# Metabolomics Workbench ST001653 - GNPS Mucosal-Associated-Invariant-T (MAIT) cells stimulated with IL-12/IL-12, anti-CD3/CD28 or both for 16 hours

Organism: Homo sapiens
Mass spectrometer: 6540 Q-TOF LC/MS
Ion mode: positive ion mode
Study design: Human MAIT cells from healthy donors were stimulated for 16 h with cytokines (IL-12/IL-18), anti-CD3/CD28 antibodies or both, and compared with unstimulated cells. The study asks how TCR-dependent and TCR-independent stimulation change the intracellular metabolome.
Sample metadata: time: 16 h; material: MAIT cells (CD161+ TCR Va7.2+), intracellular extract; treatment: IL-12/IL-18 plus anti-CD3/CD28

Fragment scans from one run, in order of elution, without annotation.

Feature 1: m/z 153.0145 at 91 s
strong (>30%): 77.0162
medium (5-30%): 93.9846 92.9799 153.0146 60.9898 77.0511 115.1530
weak (<5%): 109.0846

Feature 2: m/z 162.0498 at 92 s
strong (>30%): 84.0827 134.2802
medium (5-30%): 103.7253 144.4539 117.0577 100.5339
weak (<5%): 100.4528

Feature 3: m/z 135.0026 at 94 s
strong (>30%): 81.0317 62.9816 73.0860
medium (5-30%): 81.0598

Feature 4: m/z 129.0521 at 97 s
strong (>30%): 70.0640 90.0530
medium (5-30%): 111.0564 118.1140

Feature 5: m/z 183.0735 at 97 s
strong (>30%): 96.0678 68.0498 96.0536
medium (5-30%): 97.9677 107.0580 96.1108

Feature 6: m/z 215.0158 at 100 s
strong (>30%): 72.0793 140.0258 77.0173 97.0626
medium (5-30%): 113.0580 128.0698 137.0612 155.0713 81.0939 111.0541 158.0801 110.0578

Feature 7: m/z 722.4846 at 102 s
strong (>30%): 374.7341 80.9467 256.8177 490.6533 82.9442 488.6506 548.6064 432.6931 370.7401 258.8163
medium (5-30%): 608.5650 314.7822 60.0782 492.2218 81.0845 489.4335 546.6135 434.6844

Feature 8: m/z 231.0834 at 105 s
strong (>30%): 96.0790 80.9467 174.0717 173.0352 143.0502
medium (5-30%): 144.0358 131.0443 198.2089
weak (<5%): 145.0483 96.1246

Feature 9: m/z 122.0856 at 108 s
strong (>30%): 77.0389 79.0522 80.0482 81.0687 94.0488
medium (5-30%): 79.0784 79.0911 94.0742

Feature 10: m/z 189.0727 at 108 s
strong (>30%): 68.0520
medium (5-30%): 175.8309 68.0749 68.0862

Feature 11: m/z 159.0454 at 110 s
strong (>30%): 142.0174 144.0120 101.0592 70.0633
medium (5-30%): 117.0215 86.0483 143.0199 101.9932 74.9985 70.0872
weak (<5%): 144.0500

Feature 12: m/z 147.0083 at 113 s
strong (>30%): 130.0876 75.0256 77.0161
medium (5-30%): 71.0370 87.0249

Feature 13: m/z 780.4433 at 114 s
strong (>30%): 548.6091 80.9480 606.5720 550.6086 666.5240 82.9438 430.6908 664.5244 138.9064 254.8192 432.6902 741.7280
medium (5-30%): 722.4764 604.5690 434.6901 370.7407 608.5558 547.0850

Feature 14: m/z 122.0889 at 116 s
strong (>30%): 97.0099

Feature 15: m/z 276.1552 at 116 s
strong (>30%): 163.0612 134.0801 89.0686
medium (5-30%): 162.9954 194.1122 133.0202 175.0308 199.0576
weak (<5%): 175.0581

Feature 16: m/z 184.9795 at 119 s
strong (>30%): 102.0926 123.1153 76.0089 68.0503 125.0895 110.0613 84.0794 142.1181
medium (5-30%): 110.0835 68.0747 164.1513
weak (<5%): 142.1633 110.1073

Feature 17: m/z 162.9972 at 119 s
strong (>30%): 119.0473 121.0877 95.0478 91.0535 77.0359 123.0432
medium (5-30%): 108.0833
weak (<5%): 121.1354

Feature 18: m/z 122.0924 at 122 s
strong (>30%): 80.0508 122.0954 80.9470 96.0502
medium (5-30%): 107.0745 96.0690 80.0874 74.9571

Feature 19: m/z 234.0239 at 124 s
strong (>30%): 176.0649
medium (5-30%): 175.1074 84.0824 191.1248 62.9826 146.0608 145.0154
weak (<5%): 161.0836

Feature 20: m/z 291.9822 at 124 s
strong (>30%): 176.0652 177.0662 80.9469
medium (5-30%): 258.1313 99.0436 160.1301 70.0636 69.0695 161.0736 210.1125 96.0430 86.0930 161.1386 112.1252 258.7672 230.1359 83.0866
weak (<5%): 160.1541

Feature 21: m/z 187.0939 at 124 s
strong (>30%): 129.0367 102.0565 171.0617
medium (5-30%): 107.9778 170.0050 171.0911

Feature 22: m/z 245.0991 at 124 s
strong (>30%): 112.0941 245.0999
medium (5-30%): 142.0679 210.0910 112.9131 112.1381 210.1047

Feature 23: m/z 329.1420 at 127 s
strong (>30%): 176.0641
medium (5-30%): 154.0812 177.0669 178.0716 80.9467

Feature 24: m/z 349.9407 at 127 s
strong (>30%): 176.0654
medium (5-30%): 177.0652 164.1013
weak (<5%): 174.0461

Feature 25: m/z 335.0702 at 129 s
strong (>30%): 335.0682 191.9920 184.0586 250.2005 84.0801 266.1143 192.1012 121.0870
medium (5-30%): 261.1929 132.0983 82.9433 290.0458 164.1062 292.0401 305.9864 176.8418 317.2618 176.0598

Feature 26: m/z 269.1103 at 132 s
strong (>30%): 154.0459 144.0640 80.9485 176.0692 137.0381 138.0458 140.9964 195.0723 118.0579
medium (5-30%): 155.0495 144.0869 168.0964 232.1509 138.0663
weak (<5%): 135.0080

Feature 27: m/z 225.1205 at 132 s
strong (>30%): 90.9774 179.1118 134.0947 139.0755
medium (5-30%): 180.1007 111.0517 134.1283 145.1725
weak (<5%): 91.0329

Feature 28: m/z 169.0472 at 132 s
strong (>30%): 94.0657 111.0539 152.0690 154.0854 83.0229
medium (5-30%): 134.0599 108.0792 95.9305 94.0992

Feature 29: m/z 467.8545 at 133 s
strong (>30%): 176.0653
medium (5-30%): 80.9477 177.0681 351.9362 292.0750
weak (<5%): 295.0974 198.8605 190.1192

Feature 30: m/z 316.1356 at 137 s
strong (>30%): 80.9476 143.0310 140.9055
medium (5-30%): 124.1206 316.1333 82.9444 154.0803 301.0962 280.7995 246.0181

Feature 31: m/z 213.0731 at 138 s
strong (>30%): 69.0697 158.1846 105.0337 133.0764 81.9948
medium (5-30%): 177.1019 170.0610 144.0386 154.1172 114.9742 105.0593
weak (<5%): 105.0780 177.1321 180.0127

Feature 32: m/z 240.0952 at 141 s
strong (>30%): 86.0934 185.0505 80.9459 169.0576 99.0431 196.0970
medium (5-30%): 124.0762 222.8963 80.9639 151.1963 86.1206 185.0931 151.1503 89.8946

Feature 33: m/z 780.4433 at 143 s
strong (>30%): 548.6077 430.6922 666.5255 664.5143 256.8240 80.9459 428.6980 780.4525 546.6161 198.8641
medium (5-30%): 728.4816 569.8013 474.4023 723.6763 724.4854 139.0981 662.5385 488.6515

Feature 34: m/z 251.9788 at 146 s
strong (>30%): 80.9476
medium (5-30%): 120.0451 206.1147 150.0903 151.0725 192.1584 98.1328 71.8899

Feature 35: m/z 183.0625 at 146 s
strong (>30%): 97.9673 98.9598 148.0399
medium (5-30%): 100.9314 125.0770 111.0654 112.0720
weak (<5%): 84.9412

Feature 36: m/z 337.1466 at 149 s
strong (>30%): 337.1500 176.0608 295.0725 275.1320
medium (5-30%): 165.0521 223.0231 322.1715 275.1677 130.0561 176.1104
weak (<5%): 227.8815

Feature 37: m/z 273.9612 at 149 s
strong (>30%): 118.9948 132.0033 87.0293 137.0798 80.9467 193.1197 146.0943
medium (5-30%): 81.0712 149.0137 137.1150
weak (<5%): 231.1779

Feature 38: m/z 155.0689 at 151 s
strong (>30%): 85.9434
medium (5-30%): 108.1106

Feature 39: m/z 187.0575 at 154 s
strong (>30%): 129.1010 100.0286 73.0408 187.0559
medium (5-30%): 60.9379 90.9037 60.9480

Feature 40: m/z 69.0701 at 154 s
strong (>30%): 69.0436
medium (5-30%): 69.0802

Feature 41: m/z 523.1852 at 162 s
strong (>30%): 523.1849
medium (5-30%): 331.0731 319.0740 402.1104 404.0381 227.0993
weak (<5%): 332.0766 367.4021 489.9878 426.9895 228.9072 191.0268 214.0431 174.9136 310.9726 468.0606 396.7885 153.0282

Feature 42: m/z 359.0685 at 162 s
strong (>30%): 191.0285
medium (5-30%): 132.9875 173.0194 242.8876 174.0189
weak (<5%): 160.0770 212.1292

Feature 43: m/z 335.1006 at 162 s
strong (>30%): 189.0420
medium (5-30%): 145.0157 100.9912 210.0715 132.9839 139.0060 90.9744 222.1580 189.7732
weak (<5%): 189.0198 190.1888 299.0789

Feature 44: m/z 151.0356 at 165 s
strong (>30%): 89.0596 78.0446 108.9857
medium (5-30%): 92.0484 89.0977 60.9110
weak (<5%): 68.9790

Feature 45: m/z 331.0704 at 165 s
strong (>30%): 331.0750 124.9897 141.0226
medium (5-30%): 127.0038 139.0046 166.9979 197.1097 205.0966 131.0091 170.9932 82.9783 197.0866 302.0588
weak (<5%): 289.1490 289.7632

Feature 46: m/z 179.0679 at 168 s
strong (>30%): 95.9743 95.9511 119.0477 84.9589 138.0902 125.0696
medium (5-30%): 70.9582 162.0916 123.0408 138.9656 120.9518

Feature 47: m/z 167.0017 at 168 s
strong (>30%): 84.9600
medium (5-30%): 153.0087 95.0472 112.0731 102.9684 92.9805 152.1087 111.0033 82.9774 85.9638

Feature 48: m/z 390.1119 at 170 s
strong (>30%): 390.1135
medium (5-30%): 72.0784 80.9492 276.7726 202.0476
weak (<5%): 189.8933 386.6574 316.3162 295.2445 126.0323

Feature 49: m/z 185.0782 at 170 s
strong (>30%): 82.9797 102.9542 96.9679 60.9368 185.0784
medium (5-30%): 98.0951 97.9583 108.0788 158.0872 60.9440 73.9444 143.0267 85.9060 65.9276 102.9848 102.9976

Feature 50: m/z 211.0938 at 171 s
strong (>30%): 152.0839 82.0471 70.9560 110.0689 165.8428 111.9663
medium (5-30%): 176.9517 165.8665
weak (<5%): 165.8979

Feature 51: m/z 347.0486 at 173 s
strong (>30%): 136.0596 101.0690 171.9760 302.0564 347.0505 196.9262
medium (5-30%): 253.9771 217.1176 172.0024 193.1668 163.8170 259.1876
weak (<5%): 302.1008 136.1025

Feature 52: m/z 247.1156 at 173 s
strong (>30%): 247.1170 114.0454 147.1204 106.0668 212.9443
medium (5-30%): 154.9794
weak (<5%): 147.1592 185.9821 133.9023 106.0951 114.1067

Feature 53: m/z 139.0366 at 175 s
strong (>30%): 97.9666 82.9450 121.0367 100.0743 68.9827
medium (5-30%): 98.9037 78.0446 97.9938
weak (<5%): 98.0108 82.9912

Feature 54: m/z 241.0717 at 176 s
strong (>30%): 70.0633 122.0588 200.8018 69.0587 140.0700 196.1324 84.0785 85.0863
medium (5-30%): 128.0689 115.9558 198.0300 127.9892 88.0374 164.1097 205.1321 177.0998 122.0905 85.1079

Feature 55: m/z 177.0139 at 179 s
strong (>30%): 136.9306 118.9184 139.0077 130.9989 121.0871
medium (5-30%): 120.9521 137.9232 138.9625 149.1030 144.8996 84.9382
weak (<5%): 131.0340 118.9593 136.9765

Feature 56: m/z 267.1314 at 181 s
strong (>30%): 139.0776 183.8854 169.0169 136.0596 70.0656 161.1101 119.0355 154.9776 168.0616
medium (5-30%): 84.9579 232.0688 98.0590 179.8220 267.1346 221.0033 230.9016 169.0879 139.1266

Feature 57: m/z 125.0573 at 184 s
strong (>30%): 84.9592
medium (5-30%): 68.9817 81.0312 85.0121 83.9376 67.9357 60.9857
weak (<5%): 84.9957

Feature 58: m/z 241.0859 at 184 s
strong (>30%): 138.9640 157.9631 96.9607 96.0781 113.9404
medium (5-30%): 139.9554 171.0087 83.0483 159.0558 178.1188 83.9629 70.0641
weak (<5%): 139.0138

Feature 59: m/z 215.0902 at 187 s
strong (>30%): 112.9681 85.0644 84.0798 72.0824 112.9896 130.0467 122.9752 140.9521 130.9898 155.0677 113.9743
medium (5-30%): 111.9779 129.9665 98.9335 90.9004 83.0503 85.0833 87.8941

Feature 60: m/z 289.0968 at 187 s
strong (>30%): 84.9594 143.0016
medium (5-30%): 128.9852 144.0648 131.0418 158.0853 204.1098 159.0612 146.0842
weak (<5%): 161.0413 188.0925 170.0813

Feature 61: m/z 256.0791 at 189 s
strong (>30%): 256.0777 114.0519 155.9868 152.9814
medium (5-30%): 210.9413 200.8635 219.0262 216.9355 154.9976 155.0099 124.8780
weak (<5%): 210.9781 156.0285 219.0564 153.0540

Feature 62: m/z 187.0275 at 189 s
strong (>30%): 84.9599
medium (5-30%): 96.9943 98.0001 151.0431 113.0693 60.9368

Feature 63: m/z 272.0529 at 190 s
strong (>30%): 128.0364 211.9193 136.0608 152.9860 192.1569
medium (5-30%): 113.0057 98.0279 156.8999 211.9621 180.8044 78.0042 113.0277
weak (<5%): 136.1146 153.0204

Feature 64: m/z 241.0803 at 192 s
strong (>30%): 157.9644 88.0372
medium (5-30%): 112.9885 98.9761 146.0961 114.9823 179.2280 151.1727 121.8485
weak (<5%): 86.9442

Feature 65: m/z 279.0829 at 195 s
strong (>30%): 104.0166 115.0199 163.9103 118.0308 111.0255 106.0334 194.8405
medium (5-30%): 193.8538 145.0094 159.9516 93.0314 133.0982 210.1643 172.9716 157.0356 80.9489 68.0484 271.8226

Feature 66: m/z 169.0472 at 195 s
strong (>30%): 86.9643 96.9384 127.0327 112.0748 75.0072 160.1007 122.9670 84.9573 151.0924 138.9621 83.0323
medium (5-30%): 101.9334 81.0750 68.9809 70.8875 111.0250 96.9667 160.1367

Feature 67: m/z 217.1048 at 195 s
strong (>30%): 129.0120 136.9200 84.0442 112.9916 142.8706 147.0753
medium (5-30%): 176.0798 85.0252 88.9531 84.0680 89.1267 129.0607 132.1283 125.1304

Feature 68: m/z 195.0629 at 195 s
strong (>30%): 138.9628 114.9522 81.0695 70.9560 138.9489
medium (5-30%): 108.9608 85.9443 159.9522 188.0255 138.9993 70.9742

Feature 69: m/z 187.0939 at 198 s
strong (>30%): 84.9592 67.0409
medium (5-30%): 77.0358 82.9793 148.9100 100.0749 146.0716 101.9620 145.9091 154.0802 84.9862

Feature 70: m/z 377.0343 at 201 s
strong (>30%): 319.0733 84.0428
medium (5-30%): 80.9488 321.0723 320.0698 123.1628 366.7592 260.1123 182.0837 84.0680 272.8794 201.0205 319.2407
weak (<5%): 320.1123 323.0457

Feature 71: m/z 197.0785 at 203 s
strong (>30%): 120.9529 97.0649 74.9304 169.1306 108.9599 126.0743 179.1166
medium (5-30%): 150.9633 80.9466 152.9002
weak (<5%): 169.1850 74.9564

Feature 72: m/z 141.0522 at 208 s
strong (>30%): 60.9862 97.9689 100.9319 102.0131
medium (5-30%): 71.0468 72.9361 122.9592 72.9862 101.9750 113.9625 78.9651 70.9969 97.0806

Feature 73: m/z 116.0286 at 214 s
strong (>30%): 74.0131 84.9366 87.0194 74.9308 103.0528
medium (5-30%): 94.0625 72.9367

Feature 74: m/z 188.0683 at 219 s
strong (>30%): 74.0574 60.9859 152.9002
medium (5-30%): 86.8693 83.9691 74.0894 152.9418
